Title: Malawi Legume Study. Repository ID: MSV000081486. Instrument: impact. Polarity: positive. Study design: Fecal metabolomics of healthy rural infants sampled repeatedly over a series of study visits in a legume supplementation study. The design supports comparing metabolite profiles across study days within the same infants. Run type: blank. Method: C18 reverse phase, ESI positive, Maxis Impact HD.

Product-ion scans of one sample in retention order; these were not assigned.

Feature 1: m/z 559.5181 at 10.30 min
[90.976, 73]
[120.991, 37]
[135.004, 38]
[158.963, 151]
[200.954, 73]
[204.022, 32]
[216.925, 126]
[221.077, 42]
[226.953, 427]
[239.076, 34]
[256.969, 32]
[284.905, 51]
[289.093, 34]
[299.051, 34]
[299.119, 33]
[316.721, 39]
[322.964, 53]
[324.945, 33]
[326.869, 44]
[351.005, 41]
[352.892, 65]
[354.989, 62]
[358.951, 55]
[363.928, 37]
[379.129, 33]
[420.878, 58]
[422.867, 34]
[422.964, 33]
[424.156, 38]
[430.913, 66]
[436.462, 39]
[489.020, 38]
[489.785, 55]
[557.406, 33]
[557.511, 41]
[559.523, 999]

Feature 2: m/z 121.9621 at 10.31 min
[93.797, 999]

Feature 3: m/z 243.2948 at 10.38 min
[90.979, 276]
[107.973, 999]
[197.995, 289]
[226.222, 302]

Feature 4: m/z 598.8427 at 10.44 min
[90.978, 123]
[94.877, 34]
[104.010, 39]
[120.989, 44]
[146.914, 31]
[155.145, 36]
[158.971, 276]
[162.046, 36]
[169.974, 36]
[200.123, 48]
[200.951, 59]
[225.945, 46]
[226.881, 34]
[226.954, 999]
[263.880, 33]
[264.967, 66]
[294.937, 230]
[323.216, 36]
[326.899, 34]
[328.257, 33]
[331.999, 38]
[338.107, 38]
[362.927, 294]
[394.243, 52]
[430.916, 121]
[460.900, 43]
[460.961, 36]
[465.239, 46]
[483.012, 39]
[527.975, 34]
[531.951, 48]
[532.252, 41]
[543.939, 39]
[569.953, 36]
[596.339, 75]
[596.951, 34]

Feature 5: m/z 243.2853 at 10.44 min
[85.104, 999]
[107.969, 691]
[161.085, 216]
[175.957, 391]
[200.121, 183]

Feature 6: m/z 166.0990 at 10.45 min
[124.089, 573]
[125.068, 60]
[125.093, 86]
[148.091, 86]
[149.071, 52]
[166.100, 999]

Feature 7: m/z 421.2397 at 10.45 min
[80.948, 153]
[82.949, 65]
[89.062, 75]
[90.977, 256]
[132.966, 58]
[146.984, 181]
[149.022, 58]
[158.968, 201]
[186.997, 61]
[190.101, 72]
[216.876, 82]
[216.923, 307]
[217.055, 72]
[218.925, 286]
[219.058, 68]
[219.873, 58]
[226.954, 194]
[254.944, 65]
[256.901, 65]
[283.020, 106]
[283.347, 61]
[283.986, 72]
[292.988, 68]
[305.004, 112]
[321.147, 344]
[352.893, 89]
[354.830, 106]
[357.152, 58]
[361.279, 95]
[377.916, 65]
[382.169, 72]
[418.982, 85]
[419.126, 65]
[419.176, 82]
[419.279, 106]
[421.237, 999]

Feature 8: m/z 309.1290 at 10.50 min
[90.974, 118]
[107.968, 28]
[114.888, 39]
[115.905, 26]
[172.996, 31]
[174.996, 35]
[187.051, 31]
[190.987, 54]
[193.837, 29]
[217.751, 29]
[233.039, 26]
[237.102, 47]
[240.035, 25]
[241.048, 28]
[264.878, 29]
[290.111, 29]
[307.169, 32]
[309.132, 999]

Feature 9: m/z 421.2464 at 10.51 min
[90.981, 237]
[120.972, 141]
[129.990, 147]
[146.984, 147]
[147.008, 109]
[148.036, 128]
[158.939, 122]
[158.966, 275]
[181.103, 134]
[193.083, 109]
[216.927, 999]
[218.923, 404]
[226.949, 397]
[238.065, 109]
[263.146, 128]
[284.811, 134]
[285.104, 128]
[285.999, 147]
[286.971, 154]
[293.143, 141]
[295.148, 103]
[321.153, 160]
[336.960, 122]
[352.979, 103]
[354.982, 724]
[377.213, 141]
[398.356, 198]
[418.964, 167]
[418.992, 314]
[419.105, 109]
[419.208, 141]
[419.349, 109]
[419.378, 147]
